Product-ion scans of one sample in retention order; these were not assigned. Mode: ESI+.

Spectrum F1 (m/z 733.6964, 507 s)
733.6910 999
184.0732 360
86.0718 186
632.6332 172
631.6228 105
632.6120 100
614.5938 68
185.0755 64
614.6331 58
651.5421 48
630.6210 44
311.2878 41
264.2657 40
592.5394 39
715.6621 39
630.6426 36
651.5084 30
613.6171 29

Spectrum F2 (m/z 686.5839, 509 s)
686.5861 999
391.2845 315
149.0226 143
279.1604 126
205.0862 42
167.0328 41
408.3098 21
261.1481 20
651.5822 20
651.6130 16
430.3381 16
392.2952 13

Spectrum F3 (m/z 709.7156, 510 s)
88.1127 999
604.6029 539
551.5004 448
59.0633 274
622.6100 180
264.2706 158
632.6169 144
594.5650 131
649.4954 130
631.6279 129
552.3635 114
692.4800 106
651.6288 103
632.6436 102
633.6149 81
551.5294 81
611.5685 80
608.3952 80

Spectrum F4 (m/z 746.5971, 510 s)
746.5917 999
605.5463 176
430.3382 101
184.0729 74
631.5636 22
432.3600 22
703.4740 19
688.5598 14
728.5929 13
645.5916 12
645.6151 8
638.5569 8
88.1143 8

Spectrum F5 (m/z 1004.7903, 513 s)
1004.7882 999
577.5178 654
551.5030 464
987.7595 109
944.6605 89
549.4847 79
969.7390 53
969.7714 42
944.7052 32
922.7148 29
986.7756 29
579.5275 28
313.2663 27

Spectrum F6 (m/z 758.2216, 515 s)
758.2219 999
281.0510 166
503.1065 130
429.0876 90
341.0174 78
355.0722 51
415.0353 50
221.0839 32
207.0287 17
184.0720 17
147.0649 16
326.9659 14
266.9956 8
741.1949 8

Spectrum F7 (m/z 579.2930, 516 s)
301.1413 999
579.2939 172

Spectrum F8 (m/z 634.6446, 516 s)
616.6237 999
268.2628 236
269.3032 191
250.2526 187
617.4282 181
268.2919 135
267.2874 129
391.3269 93
392.3154 73
617.4579 71
366.3732 66
599.5920 66
270.3102 63
133.0860 50
617.5991 50
598.6014 49
286.2817 48
284.2860 45

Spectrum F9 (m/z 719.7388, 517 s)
719.7435 999
604.5382 638
88.1130 197
618.6162 113
632.6279 105
578.5304 77
578.5089 52
184.0741 52
605.5351 43
621.4891 42
578.5510 41
659.3970 36
702.5206 35
684.6110 35
618.6448 33
702.6133 33
701.6991 31
599.4879 27

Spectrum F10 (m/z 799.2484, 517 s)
799.2477 999
392.2923 394
391.2895 389
149.0256 137
658.5718 112
614.5605 105
739.6157 92
59.0631 76
184.0715 74
781.6871 71
279.1617 67
796.7009 60
167.0335 58
781.6599 36
739.4852 35
658.5419 33
627.5925 32
739.4679 23

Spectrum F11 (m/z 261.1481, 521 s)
98.9756 999
99.9793 355
201.0592 301
160.0023 283
141.0074 266
140.0036 251
201.1108 200
159.0366 189
201.0067 100
140.9828 84
159.0042 45

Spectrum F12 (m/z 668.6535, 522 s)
668.6481 999
553.5111 263
650.6443 163
551.5031 40
632.6359 34
282.2773 32
300.2930 23
318.2967 19
633.5801 18
633.6174 18
552.5043 13
412.3853 13
264.2681 12
368.3875 12
651.6400 11

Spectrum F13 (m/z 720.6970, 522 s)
720.6956 999
605.5510 607
703.6133 157
579.5300 108
184.0728 80
685.5929 76
59.0634 62
579.5557 55
418.3436 49
419.3394 44
662.6474 41
703.5012 41
644.6289 37
343.2972 28
703.4769 27
703.5337 27

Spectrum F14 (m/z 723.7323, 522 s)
706.5007 999
723.7370 636
88.1126 155
663.4536 148
618.6318 108
625.5182 75
636.6344 55
580.3571 51

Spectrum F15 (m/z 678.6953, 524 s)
660.6683 999
563.5120 443
661.6038 397
580.5372 219
643.5912 175
264.2684 167
292.2985 120
59.0636 103
418.3380 88
419.3431 77
642.6534 71
661.6563 62
661.5064 54
661.4348 44
642.6218 42

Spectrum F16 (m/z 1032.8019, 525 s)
1032.7991 999
627.5275 302
625.5164 47
653.5514 46
642.6080 29
341.3057 25
577.5175 23
579.5359 18
605.5538 13

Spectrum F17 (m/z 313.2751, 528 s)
149.0234 999
313.2768 701
91.0548 698
205.0853 246

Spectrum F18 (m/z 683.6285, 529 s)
665.6581 999
666.4578 543
578.5296 527
638.6443 419
59.0625 374
410.3297 366
429.0791 343
579.5435 306
673.6320 302
384.3196 287
409.3309 273
383.3196 216
568.5704 205
666.4863 186
497.2756 164
673.5957 159
610.4089 151
171.1101 144

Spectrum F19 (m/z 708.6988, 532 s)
708.6959 999
59.0632 325
632.6318 129
264.2674 34
650.6466 31
706.4335 21

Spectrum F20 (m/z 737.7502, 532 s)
737.7486 999
88.1134 417
632.6337 313
650.6426 115
264.2673 57
614.6266 24

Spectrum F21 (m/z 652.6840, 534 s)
634.6392 999
265.2718 293
264.2681 225
616.6302 175
266.2750 123
283.2820 52
632.6302 47
604.6273 47

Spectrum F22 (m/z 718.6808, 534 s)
632.6317 999
603.5311 754
650.6464 325
264.2668 217
577.5177 152
184.0719 88
614.6207 77
617.6328 58
282.2757 55
701.4909 48

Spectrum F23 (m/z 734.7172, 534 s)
734.7137 999
633.6370 671
184.0721 430
632.6353 134
615.6242 96
635.6349 52
635.6678 50
59.0626 49
549.4985 34
549.4763 32
601.5109 30
609.2686 28

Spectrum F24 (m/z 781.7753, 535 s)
781.7723 999
132.1379 850
699.5886 460
746.6204 430
728.6086 249
618.4937 212
478.3235 201
432.3496 190
184.0768 170
223.0466 122
734.5855 92
619.4874 85
59.0626 81
728.6376 74
708.5664 73
699.6652 72
678.6377 71
653.5407 70

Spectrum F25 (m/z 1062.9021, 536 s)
672.6264 999
413.2640 116

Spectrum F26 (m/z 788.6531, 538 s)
603.5323 999
184.0732 214
425.3993 125
397.3705 60
647.6387 59
364.2603 50

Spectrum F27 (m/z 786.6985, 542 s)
786.6945 999
184.0735 213
88.1125 70
601.5126 56
207.9967 18
743.4454 15
699.5776 15
699.6013 14
579.5164 11
726.5839 11
579.5515 10
750.6439 10

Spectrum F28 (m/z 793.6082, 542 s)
793.6072 999
652.5388 160
608.5646 114
735.5701 41
606.5488 40
607.5599 31
729.5800 28
184.0706 25
706.5237 21
775.6044 19
197.0801 17
651.5243 16
706.5450 14
653.5452 14
776.7526 13
743.5548 12
733.5612 12
309.1876 11

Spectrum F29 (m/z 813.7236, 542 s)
184.0721 999
628.5377 998
795.6841 308
629.5474 189
711.3745 129
522.4604 125
524.4803 117
633.6451 110
207.9969 100
606.5552 68
627.5267 62
342.3134 56
264.2656 51
59.0630 48
341.3035 47
796.7326 41

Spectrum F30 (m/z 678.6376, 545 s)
563.5129 999
661.6071 599
643.6105 583
580.5307 486
660.6543 472
660.6796 353
59.0625 315
661.6423 259
419.3568 242
643.5795 142
661.4305 142
661.6902 122
391.3201 120
661.5354 116
661.4639 115
535.3156 109
317.2838 99
291.2303 88

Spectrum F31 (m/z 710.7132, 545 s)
710.7161 999
88.1124 120
59.0628 50
623.6517 47
552.5095 29
622.6389 25
647.6514 25
411.3465 20
521.4665 18
595.5483 16
89.1165 14
675.6223 11
665.6606 11
648.6550 9
675.6459 9
465.3924 9
652.6647 7
493.4342 7

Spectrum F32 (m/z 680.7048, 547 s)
663.4510 999
607.3914 306
551.3256 218
495.2644 159
565.5234 134
59.0617 90
439.2070 49

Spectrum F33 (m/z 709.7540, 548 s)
551.5062 999
88.1128 844
674.6253 303
622.6492 279
594.5251 269
59.0619 222
264.2650 167
692.6777 110
524.4735 95
646.6130 91
632.6507 90
611.5447 86
674.6647 77
664.6475 69
692.5484 63
577.5095 57
184.0700 57
674.5947 54

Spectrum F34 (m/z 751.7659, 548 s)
751.7549 999
88.1133 357
361.2751 107
749.1509 75
388.2943 73
387.2940 69
646.6441 68
664.6618 66
711.3611 64
711.4033 46
59.0631 45
734.5276 44
710.3959 41
610.5276 38
389.3222 37
391.2778 34
89.1143 33
734.5850 30

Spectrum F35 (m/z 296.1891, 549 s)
149.0232 999
279.1601 173
205.0861 162

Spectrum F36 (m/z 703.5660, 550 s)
184.0734 999
255.2107 649
559.4517 291
605.5560 68
340.2902 53
257.2266 52
685.5629 50
686.6417 46

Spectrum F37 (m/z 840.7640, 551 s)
655.5660 999
840.7653 601
549.4874 289
551.5046 195
780.5936 153
823.7396 107
656.5746 55
523.4731 49
793.5535 47
775.5505 46
805.7271 46
782.5707 42
778.5933 42
763.5093 40

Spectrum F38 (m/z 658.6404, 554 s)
640.6312 999
658.6497 447
360.3535 140

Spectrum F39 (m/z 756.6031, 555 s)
756.6079 999
696.5870 327
337.2419 179
697.4778 22
397.2900 18

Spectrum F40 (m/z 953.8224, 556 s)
640.6267 999
279.1597 299
675.6687 249
360.3549 89
205.0846 84
149.0226 68

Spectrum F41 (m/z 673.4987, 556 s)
638.6182 999
575.4963 246
358.3441 97
638.4752 78
553.5032 59
553.5286 42

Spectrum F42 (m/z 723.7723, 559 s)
723.7700 999
88.1124 316
636.6633 138
688.6356 123
663.4554 41
625.5200 18
450.4044 18
313.2734 18
449.3911 16
314.2783 15
618.6641 14

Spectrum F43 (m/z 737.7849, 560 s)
702.5806 999
102.1272 821
636.6663 766
432.2846 298
579.5284 269
431.2798 227
178.9981 219
59.0626 218
720.5842 188
552.4964 176
702.6750 126
679.6788 115
88.1110 110
719.6102 109
684.5764 99
703.6300 90
180.0033 87
660.6650 79

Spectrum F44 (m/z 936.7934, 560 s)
936.8027 999
658.6451 787
301.1405 68
919.7177 39

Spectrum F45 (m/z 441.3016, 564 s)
441.3018 999
197.0839 266
409.2707 99
423.2678 78
383.3115 65
424.2643 64
423.2955 60
167.0615 58
163.1201 48
424.2556 46
181.0883 36
237.1111 34
59.0608 34
420.8220 27
223.0963 27
207.1024 26
88.1095 25
180.9782 24

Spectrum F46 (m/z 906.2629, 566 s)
906.2567 999
429.0890 181
355.0705 126
281.0506 49
341.0180 46
221.0858 30
400.9887 15
111.0910 15
503.1132 14
415.0317 13
295.1045 11
489.0705 10
889.2248 9
819.4960 9
207.0332 9
266.9968 8

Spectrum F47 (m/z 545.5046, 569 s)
545.5057 999
508.9583 49
123.1159 27
472.4105 19
508.9402 14
433.3748 8
133.1040 7
243.2148 6
414.2734 6
84.0858 5

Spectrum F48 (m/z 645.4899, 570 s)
645.4919 999
197.0810 186
543.4890 36
501.4331 29
627.6472 27
547.4783 24
627.4824 21
237.1145 19
217.1914 17
567.4674 16
525.4896 16
460.2932 14
368.3459 13
613.4730 13
545.5415 12
81.0675 11
169.0926 11
109.0962 11

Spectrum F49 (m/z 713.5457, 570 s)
713.5496 999
197.0796 149
440.3782 91
496.4442 90
411.3481 84
439.3830 68
640.6053 58
412.3563 51
695.5624 40
615.5110 39
552.5208 33
495.4537 32
468.4216 31
237.1145 25
580.5324 24
431.1821 21
696.4395 19
695.6166 19

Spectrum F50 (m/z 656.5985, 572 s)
656.5928 999
621.6169 859
383.3306 688
639.6290 536
397.3666 464
365.3213 287
591.3745 182
439.3785 174
309.0467 146
369.3373 122
621.4246 75
313.2722 46
281.0146 42
639.4324 41
325.2930 36
549.2950 35

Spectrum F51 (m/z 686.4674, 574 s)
391.2830 999
279.1621 313
149.0235 299
205.0856 69
408.3081 60
167.0334 56
547.5112 53
547.0145 47
261.1485 43
651.4260 40

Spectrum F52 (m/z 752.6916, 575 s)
481.4221 999
361.2727 883
509.4508 664
507.4407 601
611.5382 504
389.3049 474
535.4788 472
392.2923 468
88.1126 461
717.6754 417
493.4248 411
735.4810 398
521.4611 351
495.4501 292
717.6483 216
453.4208 198
452.4080 167
451.4230 167

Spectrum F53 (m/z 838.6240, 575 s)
653.5494 999
838.6230 836
761.5015 243
791.5482 237
773.5454 216
551.5007 110
565.4827 83
779.6287 61

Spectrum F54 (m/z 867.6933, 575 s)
867.6968 999
682.5826 85
850.7240 59
578.5261 56
580.5386 45
59.0636 35
552.4979 35
807.4135 31
577.5063 25
703.6393 23
593.5023 21
579.5393 21
577.5297 21
849.8342 19
594.5034 19
682.6243 19
683.5912 17
683.6140 14

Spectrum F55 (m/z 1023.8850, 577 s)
1023.8829 999
184.0728 126
767.6465 13
769.6556 9
741.6304 8
59.0626 6

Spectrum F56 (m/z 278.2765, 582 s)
149.0228 999
205.0852 166
158.0121 104
98.9756 44

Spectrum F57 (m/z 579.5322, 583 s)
301.1404 999
579.5299 201

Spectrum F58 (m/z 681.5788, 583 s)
664.4556 999
608.3948 265
566.5246 170
552.3360 152
496.2681 133
255.2099 114
664.6616 82
495.2651 48
537.4700 47
551.3253 45

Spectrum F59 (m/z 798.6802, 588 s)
798.6691 999
781.6497 115
391.2838 83
181.0843 51
166.0618 32
221.1183 25
149.0231 18
613.5368 10
235.1326 9
279.1572 8
261.1483 7
149.1319 7
163.1465 7
521.4058 6
657.5778 6
249.1434 5
763.7189 5
317.2081 5

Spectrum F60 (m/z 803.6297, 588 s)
413.2665 999
803.6315 668
743.4583 44

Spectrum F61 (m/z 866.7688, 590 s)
551.5037 999
593.5140 808
575.5031 650
681.5847 379
579.5329 297
806.5992 270
849.7557 147
467.3690 135
451.3817 101
565.4869 78
521.4565 76
313.2749 65
788.5857 61
831.7368 56
577.5175 54
263.2363 46

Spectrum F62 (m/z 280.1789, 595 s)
149.0231 999
150.0265 977
206.0895 153
205.0855 60
121.0284 48
122.0314 42

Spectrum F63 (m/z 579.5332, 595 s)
301.1412 999
579.5345 117

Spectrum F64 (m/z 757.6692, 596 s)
757.6672 999
684.6663 15
739.7243 14
642.5712 12
697.4668 9
184.0706 7
618.6234 6
684.6454 6

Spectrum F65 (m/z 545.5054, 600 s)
545.5042 999
123.1171 42
508.9618 34
509.4623 17
543.7697 10

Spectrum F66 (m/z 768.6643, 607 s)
768.6686 999
627.5364 257
151.0743 112
495.4391 104
653.5443 91
523.4733 67
751.6310 36
551.5071 25
751.6641 22
341.3023 19
149.1342 17
205.1235 17
389.3118 17
467.4116 16
709.4797 14
766.1882 13
184.0714 13
341.3177 12

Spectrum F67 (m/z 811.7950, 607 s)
811.8012 999
627.5305 47
738.7136 30
184.0732 22
626.5253 9
207.9970 8
672.6655 7
552.5013 6
760.5756 6
605.5416 5

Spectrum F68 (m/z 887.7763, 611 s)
887.7784 999
582.8385 219
583.8417 195
614.8969 110
615.8990 102
581.8367 89
613.8937 50
59.0626 28

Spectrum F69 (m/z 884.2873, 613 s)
884.2834 999
611.5616 653
849.7936 444
625.5380 407
551.5039 388
537.5154 333
867.7733 307
563.5041 231
579.8246 215
580.8277 168
611.5037 147
611.8796 122
313.2722 112
612.8926 86
581.8376 77
866.8292 47
613.8920 44
387.3121 43

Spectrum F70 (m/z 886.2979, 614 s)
886.2970 999
581.8316 459
613.8915 224
612.5659 103
851.7989 101
613.5649 93
552.5071 60
626.5417 55
627.5397 47
801.6923 44
582.8425 42
869.8047 42
580.8329 37
850.7971 33
553.5094 33
538.5264 29
612.8837 28
551.5025 27

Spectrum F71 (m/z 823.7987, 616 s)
550.4914 999
549.4882 497
578.5223 442
524.4759 417
552.5070 376
523.4705 247
551.5027 200
577.5201 169

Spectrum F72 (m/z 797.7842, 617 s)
524.4761 999
552.5077 690
523.4728 642
551.5043 335
724.6996 106

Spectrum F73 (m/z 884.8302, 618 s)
884.8273 999
611.5583 290
849.7943 254
802.6955 239
551.5029 183
625.5391 153
537.5195 107
827.7068 61
867.8120 56
313.2729 39
387.3092 24
825.4091 16
867.7728 15
583.5406 13
797.5276 12

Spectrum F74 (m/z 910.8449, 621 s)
607.8541 999
606.8464 917
608.8573 869
565.5198 855
609.8645 661
828.7170 628
610.8718 592
611.8812 437
612.8873 271
893.8049 229
875.8032 226
637.5720 184
637.5184 142
623.4996 141
613.8894 105
577.5149 86
651.5599 83
817.5181 78

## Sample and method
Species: Mus musculus
Study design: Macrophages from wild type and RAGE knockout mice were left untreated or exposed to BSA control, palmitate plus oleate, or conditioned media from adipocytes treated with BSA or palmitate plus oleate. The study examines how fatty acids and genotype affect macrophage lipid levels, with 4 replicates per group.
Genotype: wild type
Treatment: BSA (control)
Material: macrophages
Method: QTOF positive mode
Project: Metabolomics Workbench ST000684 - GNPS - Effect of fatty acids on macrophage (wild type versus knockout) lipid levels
